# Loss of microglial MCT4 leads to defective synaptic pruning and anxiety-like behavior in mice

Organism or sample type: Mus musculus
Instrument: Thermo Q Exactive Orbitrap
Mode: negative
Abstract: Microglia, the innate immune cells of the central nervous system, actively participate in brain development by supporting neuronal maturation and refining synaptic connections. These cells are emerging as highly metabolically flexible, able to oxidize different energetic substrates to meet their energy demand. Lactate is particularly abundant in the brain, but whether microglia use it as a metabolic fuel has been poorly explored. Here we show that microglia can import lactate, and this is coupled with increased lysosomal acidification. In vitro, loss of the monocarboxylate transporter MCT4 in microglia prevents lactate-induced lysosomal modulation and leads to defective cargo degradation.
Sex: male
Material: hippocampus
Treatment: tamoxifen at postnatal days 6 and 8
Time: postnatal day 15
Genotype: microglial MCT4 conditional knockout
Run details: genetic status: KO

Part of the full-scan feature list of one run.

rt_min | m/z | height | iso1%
1.04 | 168.988 | 4.8e3 | -
1.05 | 79.029 | 6.4e3 | -
1.05 | 156.004 | 5.7e3 | -
1.05 | 144.110 | 4.2e3 | -
1.05 | 156.065 | 4.1e3 | -
1.05 | 93.000 | 3.8e3 | -
1.06 | 365.135 | 2.5e4 | -
1.06 | 96.975 | 1.6e4 | -
1.06 | 123.019 | 1.2e4 | -
1.06 | 138.066 | 1.1e4 | -
1.06 | 173.956 | 9.9e3 | -
1.06 | 141.029 | 9.5e3 | -
1.06 | 354.061 | 8.3e3 | -
1.06 | 178.061 | 6.1e3 | -
1.06 | 161.045 | 5.5e3 | -
1.06 | 206.949 | 4.4e3 | -
1.06 | 160.050 | 4.1e3 | -
1.07 | 81.044 | 8.2e3 | -
1.07 | 202.003 | 5.5e3 | -
1.07 | 129.066 | 3.9e3 | -
1.08 | 214.896 | 5.9e3 | -
1.08 | 140.034 | 4.8e3 | -
1.08 | 213.185 | 4.4e3 | -
1.09 | 172.957 | 9.1e4 | -
1.09 | 134.972 | 4.2e4 | -
1.09 | 140.045 | 1.7e4 | -
1.09 | 152.926 | 1.6e4 | -
1.09 | 84.019 | 9.8e3 | -
1.09 | 66.008 | 8.7e3 | -
1.09 | 157.061 | 8.7e3 | -
1.09 | 96.983 | 8.3e3 | -
1.09 | 110.043 | 8.1e3 | -
1.09 | 136.961 | 7.5e3 | -
1.09 | 133.039 | 6.8e3 | -
1.09 | 216.991 | 6.4e3 | -
1.09 | 196.894 | 6.0e3 | -
1.09 | 96.965 | 4.8e3 | -
1.09 | 233.867 | 4.5e3 | -
1.10 | 82.028 | 8.0e4 | -
1.10 | 91.029 | 8.0e4 | -
1.10 | 92.024 | 7.9e4 | -
1.10 | 122.035 | 4.8e4 | -
1.10 | 95.979 | 4.6e4 | -
1.10 | 108.019 | 3.4e4 | -
1.10 | 72.992 | 2.8e4 | -
1.10 | 96.976 | 2.6e4 | -
1.10 | 101.034 | 2.2e4 | -
1.10 | 102.018 | 1.8e4 | -
1.10 | 115.013 | 1.1e4 | -
1.10 | 126.029 | 9.9e3 | -
1.10 | 138.029 | 9.1e3 | -
1.10 | 84.021 | 5.8e3 | -
1.10 | 67.029 | 5.1e3 | -
1.10 | 222.914 | 4.8e3 | -
1.10 | 154.974 | 4.6e3 | -
1.11 | 107.024 | 5.0e4 | -
1.11 | 84.007 | 4.0e4 | -
1.11 | 137.034 | 2.0e4 | -
1.11 | 65.997 | 1.3e4 | -
1.11 | 112.039 | 1.1e4 | -
1.11 | 143.045 | 9.8e3 | -
1.11 | 184.937 | 9.2e3 | -
1.11 | 111.055 | 8.8e3 | -
1.11 | 178.984 | 6.9e3 | -
1.11 | 116.053 | 5.3e3 | -
1.11 | 125.059 | 5.0e3 | -
1.11 | 162.971 | 4.1e3 | -
1.11 | 191.983 | 4.0e3 | -
1.11 | 157.051 | 4.0e3 | -
1.11 | 98.970 | 1.2e4 | -
1.11 | 99.924 | 1.1e4 | -
1.11 | 200.880 | 6.8e3 | -
1.11 | 116.932 | 4.9e3 | -
1.11 | 112.003 | 4.2e3 | -
1.12 | 150.937 | 2.4e4 | -
1.12 | 156.942 | 1.9e4 | -
1.12 | 129.029 | 1.6e4 | -
1.12 | 169.061 | 1.4e4 | -
1.12 | 158.892 | 1.3e4 | -
1.12 | 240.943 | 1.2e4 | -
1.12 | 119.024 | 9.9e3 | -
1.12 | 240.870 | 5.6e3 | -
1.12 | 248.924 | 5.5e3 | -
1.12 | 153.029 | 5.3e3 | -
1.12 | 237.871 | 5.1e3 | -
1.12 | 232.978 | 4.2e3 | -
1.13 | 100.998 | 5.2e4 | -
1.13 | 156.894 | 2.4e4 | -
1.13 | 195.905 | 2.2e4 | -
1.13 | 134.035 | 2.2e4 | -
1.13 | 161.893 | 1.5e4 | -
1.13 | 73.015 | 1.1e4 | -
1.13 | 97.003 | 1.0e4 | -
1.13 | 90.008 | 1.0e4 | -
1.13 | 226.927 | 9.6e3 | -
1.13 | 156.997 | 8.9e3 | -
1.13 | 192.910 | 8.8e3 | -
1.13 | 94.003 | 7.2e3 | -
1.13 | 190.930 | 5.0e3 | -
1.13 | 109.003 | 5.0e3 | -
1.13 | 190.975 | 4.8e3 | -
1.13 | 212.937 | 3.6e3 | -
1.14 | 118.925 | 3.5e4 | -
1.14 | 154.946 | 2.7e4 | -
1.14 | 90.018 | 1.2e4 | -
1.14 | 192.948 | 7.0e3 | -
1.14 | 244.982 | 6.5e3 | -
1.14 | 127.013 | 6.1e3 | -
1.14 | 230.904 | 5.9e3 | -
1.14 | 99.055 | 4.6e3 | -
1.15 | 73.039 | 1.2e4 | -
1.15 | 137.890 | 5.6e3 | -
1.15 | 204.983 | 4.7e3 | -
1.15 | 240.968 | 4.1e3 | -
1.16 | 116.034 | 2.0e4 | -
1.16 | 132.922 | 1.3e4 | -
1.16 | 155.045 | 1.0e4 | -
1.16 | 212.932 | 4.7e3 | -
1.16 | 227.041 | 4.0e3 | -
1.17 | 113.034 | 6.2e4 | -
1.17 | 136.890 | 4.3e4 | -
1.17 | 135.893 | 1.7e4 | -
1.17 | 156.000 | 1.4e4 | -
1.17 | 104.024 | 1.0e4 | -
1.17 | 156.920 | 9.5e3 | -
1.17 | 135.030 | 8.8e3 | -
1.17 | 132.899 | 7.1e3 | -
1.17 | 204.063 | 7.0e3 | -
1.17 | 199.892 | 6.4e3 | -
1.17 | 94.982 | 5.7e3 | -
1.17 | 121.050 | 5.7e3 | -
1.17 | 146.035 | 5.6e3 | -
1.17 | 116.931 | 5.2e3 | -
1.17 | 202.996 | 4.7e3 | -
1.17 | 262.925 | 3.8e3 | -
1.17 | 83.026 | 4.5e3 | -
1.18 | 337.936 | 4.4e3 | -
1.18 | 238.039 | 4.0e3 | -
1.19 | 196.900 | 8.8e3 | -
1.20 | 137.045 | 3.9e3 | -
1.21 | 168.988 | 5.2e3 | -
1.21 | 363.034 | 3.4e3 | -
1.22 | 96.019 | 8.3e3 | -
1.22 | 114.055 | 3.3e3 | -
1.23 | 103.002 | 1.0e4 | -
1.23 | 112.002 | 4.2e3 | -
1.23 | 111.044 | 3.6e3 | -
1.23 | 365.931 | 3.0e3 | -
1.23 | 126.002 | 4.7e3 | -
1.24 | 239.899 | 3.9e3 | -
1.24 | 238.869 | 3.8e3 | -
1.24 | 175.043 | 3.5e3 | -
1.24 | 221.963 | 3.4e3 | -
1.24 | 142.061 | 2.9e3 | -
1.25 | 116.024 | 4.0e3 | -
1.25 | 237.974 | 3.6e3 | -
1.26 | 154.904 | 4.8e3 | -
1.26 | 141.984 | 4.6e3 | -
1.26 | 87.027 | 3.5e3 | -
1.28 | 156.954 | 5.0e3 | -
1.28 | 112.014 | 3.7e3 | -
1.29 | 213.907 | 7.2e3 | -
1.29 | 216.853 | 6.6e3 | -
1.29 | 196.935 | 4.8e3 | -
1.29 | 146.035 | 4.4e3 | -
1.29 | 149.060 | 3.6e3 | -
1.30 | 118.927 | 5.2e3 | -
1.30 | 93.000 | 5.1e3 | -
1.30 | 178.964 | 5.1e3 | -
1.30 | 181.008 | 4.3e3 | -
1.30 | 190.858 | 3.7e3 | -
1.30 | 317.976 | 3.6e3 | -
1.30 | 161.045 | 3.4e3 | -
1.30 | 161.011 | 3.4e3 | -
1.30 | 186.899 | 3.2e3 | -
1.30 | 207.998 | 3.0e3 | -
1.31 | 215.009 | 5.5e3 | -
1.31 | 160.050 | 3.8e3 | -
1.31 | 98.972 | 3.3e3 | -
1.32 | 124.014 | 1.1e4 | -
1.32 | 99.990 | 9.0e3 | -
1.32 | 130.094 | 3.9e3 | -
1.32 | 153.029 | 3.1e3 | -
1.33 | 80.000 | 5.1e3 | -
1.35 | 223.118 | 4.3e3 | -
1.35 | 299.098 | 3.8e3 | -
1.36 | 241.082 | 1.1e4 | -
1.36 | 135.030 | 6.9e3 | -
1.36 | 240.870 | 5.2e3 | -
1.36 | 222.120 | 3.4e3 | -
1.37 | 116.931 | 4.8e3 | -
1.37 | 237.974 | 4.2e3 | -
1.37 | 112.003 | 4.1e3 | -
1.37 | 185.081 | 3.9e3 | -
1.38 | 76.986 | 6.3e3 | -
1.38 | 289.897 | 3.6e3 | -
1.38 | 222.914 | 3.1e3 | -
1.40 | 176.959 | 3.3e3 | -
1.41 | 100.998 | 6.9e4 | -
1.41 | 190.930 | 4.5e3 | -
